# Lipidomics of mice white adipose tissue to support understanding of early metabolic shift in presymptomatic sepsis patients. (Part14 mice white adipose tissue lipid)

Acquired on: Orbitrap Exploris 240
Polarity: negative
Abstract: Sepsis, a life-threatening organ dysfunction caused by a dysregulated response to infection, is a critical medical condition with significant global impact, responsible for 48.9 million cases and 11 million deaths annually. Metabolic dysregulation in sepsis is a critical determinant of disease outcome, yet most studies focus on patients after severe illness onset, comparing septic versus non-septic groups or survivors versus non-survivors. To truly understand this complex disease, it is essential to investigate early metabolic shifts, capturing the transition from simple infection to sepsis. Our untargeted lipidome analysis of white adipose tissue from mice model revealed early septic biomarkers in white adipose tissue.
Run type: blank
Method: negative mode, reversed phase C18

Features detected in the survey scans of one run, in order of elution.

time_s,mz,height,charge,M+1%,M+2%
319,544.184,2.4e4,-,-,-
320,450.845,2.8e4,-,-,-
320,356.910,2.7e4,-,-,-
320,210.884,2.6e4,-,-,-
320,436.816,2.6e4,-,-,-
320,227.492,2.4e4,-,-,-
320,651.104,3.1e4,-,-,-
321,443.831,2.7e4,-,-,-
321,251.787,2.4e4,-,-,-
322,722.795,3.2e4,-,-,-
322,253.773,3.1e4,-,-,-
322,1026.254,2.8e4,-,-,-
322,320.876,2.5e4,-,-,-
324,792.023,5.1e4,1,76,109
324,783.127,3.2e4,-,-,-
324,812.038,2.6e4,-,-,-
324,696.794,2.5e4,-,-,-
324,227.495,2.4e4,-,-,-
324,513.959,2.3e4,-,-,-
324,813.175,3.3e4,-,-,-
324,954.234,2.9e4,-,-,-
324,774.808,2.5e4,-,-,-
325,796.019,3.1e4,-,-,-
325,511.962,2.9e4,-,-,-
325,508.817,2.4e4,-,-,-
326,822.070,4.7e4,1,64,101
326,622.856,3.4e4,-,-,-
326,247.840,3.0e4,-,-,-
326,362.940,2.8e4,-,-,-
326,657.159,2.7e4,-,-,-
326,466.161,2.5e4,-,-,-
326,203.060,2.5e4,-,-,-
326,306.919,3.0e4,-,-,-
326,882.058,2.8e4,-,-,-
326,445.085,2.6e4,-,-,-
328,447.972,2.8e4,-,-,-
328,437.814,2.4e4,-,-,-
328,651.104,3.2e4,-,-,-
328,223.848,2.8e4,-,-,-
328,379.156,2.7e4,-,-,-
